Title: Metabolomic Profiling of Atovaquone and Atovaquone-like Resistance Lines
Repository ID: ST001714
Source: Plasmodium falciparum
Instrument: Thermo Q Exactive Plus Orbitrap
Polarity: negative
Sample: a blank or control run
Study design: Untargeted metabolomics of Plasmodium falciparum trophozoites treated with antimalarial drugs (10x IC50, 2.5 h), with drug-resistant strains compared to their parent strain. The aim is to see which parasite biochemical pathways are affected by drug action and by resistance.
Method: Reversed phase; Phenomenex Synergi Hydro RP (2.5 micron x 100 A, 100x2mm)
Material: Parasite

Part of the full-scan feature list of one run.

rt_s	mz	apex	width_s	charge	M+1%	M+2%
623	192.959	2.6e5	11	-	-	-
623	210.932	1.1e5	12	-	-	-
623	283.029	9.0e4	12	-	-	-
623	194.956	7.6e4	10	-	-	-
623	419.019	5.5e4	9	-	-	-
624	220.960	3.0e5	14	1	6	-
624	343.033	2.2e5	13	1	12	-
624	360.977	2.1e5	8	1	11	-
624	263.007	1.4e5	12	-	-	-
624	237.972	8.4e4	9	-	-	-
624	442.980	7.5e4	7	-	-	-
624	302.999	6.4e4	13	-	-	-
624	279.002	5.6e4	11	-	-	-
624	403.024	5.5e4	7	-	-	-
625	456.996	2.8e5	8	1	12	-
625	238.969	2.7e5	13	1	6	24
625	247.014	2.0e5	10	-	-	-
625	302.963	1.9e5	13	1	8	40
625	398.982	1.8e5	13	-	-	-
625	218.981	1.2e5	16	-	-	-
625	474.968	1.2e5	8	-	-	-
625	416.981	9.6e4	9	-	-	-
625	219.977	9.5e4	10	-	-	-
625	270.975	9.5e4	11	-	-	-
625	378.950	9.2e4	8	-	-	-
625	274.918	8.6e4	11	-	-	-
625	274.962	7.4e4	10	-	-	-
625	340.995	7.3e4	20	-	-	-
625	384.967	6.7e4	13	-	-	-
625	334.978	6.7e4	7	-	-	-
625	498.984	6.3e4	9	-	-	-
625	206.980	5.5e4	12	-	-	-
625	329.017	9.1e4	12	-	-	-
626	158.939	2.9e5	43	-	-	-
626	188.972	1.4e5	13	-	-	-
626	231.979	1.4e5	19	-	-	-
626	222.956	1.3e5	12	-	-	-
626	174.955	1.1e5	13	-	-	-
626	265.003	6.3e4	12	-	-	-
626	232.975	1.3e5	57	-	-	-
627	255.010	1.7e5	6	-	-	-
627	183.005	6.3e4	71	-	-	-
628	174.934	6.7e4	75	-	-	-
634	133.051	8.6e4	12	-	-	-
634	454.174	1.1e5	49	1	19	-
634	392.139	5.8e4	42	-	-	-
636	390.144	1.3e5	45	-	-	-
637	358.155	6.7e4	44	-	-	-
651	204.124	2.0e5	6	-	-	-
651	199.023	1.3e5	15	-	-	-
661	368.154	3.0e5	69	1	13	-
661	282.169	2.1e5	45	-	-	-
661	297.188	2.0e5	46	-	-	-
661	213.038	1.4e5	28	-	-	-
661	272.140	7.8e4	43	-	-	-
662	161.046	7.7e4	9	-	-	-
662	366.178	7.2e4	45	-	-	-
662	260.187	6.3e4	48	-	-	-
662	527.338	6.2e4	42	-	-	-
662	364.172	5.4e4	46	-	-	-
664	320.206	5.0e4	26	-	-	-
665	451.352	1.4e5	26	-	-	-
665	275.203	1.4e5	42	-	-	-
666	306.229	1.8e5	44	-	-	-
668	211.059	1.7e5	7	-	-	-
668	277.202	8.0e4	39	-	-	-
668	340.211	7.8e4	50	-	-	-
668	310.169	3.6e5	45	-	-	-
668	274.203	2.4e5	47	-	-	-
668	378.188	1.9e5	57	-	-	-
668	429.370	1.7e5	24	1	26	-
668	390.286	7.2e4	65	1	26	-
668	197.043	5.1e4	10	-	-	-
671	219.087	2.0e5	33	-	-	-
672	388.271	9.5e4	36	1	26	-
673	127.040	1.4e5	13	-	-	-
673	211.038	2.5e5	7	1	7	-
673	219.087	1.9e5	6	-	-	-
674	241.069	2.3e5	7	1	10	-
674	213.075	7.0e4	8	-	-	-
675	141.056	2.1e5	31	-	-	-
675	143.035	1.7e5	10	-	-	-
676	400.202	6.3e4	31	-	-	-
678	116.035	1.6e5	38	-	-	-
678	324.216	1.3e5	27	1	20	-
679	406.219	5.0e4	27	-	-	-
681	219.087	2.0e5	6	-	-	-
681	321.232	8.3e4	113	-	-	-
683	166.087	5.2e4	33	-	-	-
685	213.075	1.1e5	11	-	-	-
686	237.036	8.9e4	129	-	-	-
686	238.085	6.3e4	43	-	-	-
689	313.022	5.8e4	149	-	-	-
689	219.087	2.0e5	10	-	-	-
689	234.106	1.1e5	40	-	-	-
690	209.059	1.8e5	45	-	-	-
691	211.056	6.2e4	42	-	-	-
691	345.010	9.2e4	72	-	-	-
691	371.135	6.4e4	6	-	-	-
692	261.134	1.7e5	34	1	14	-
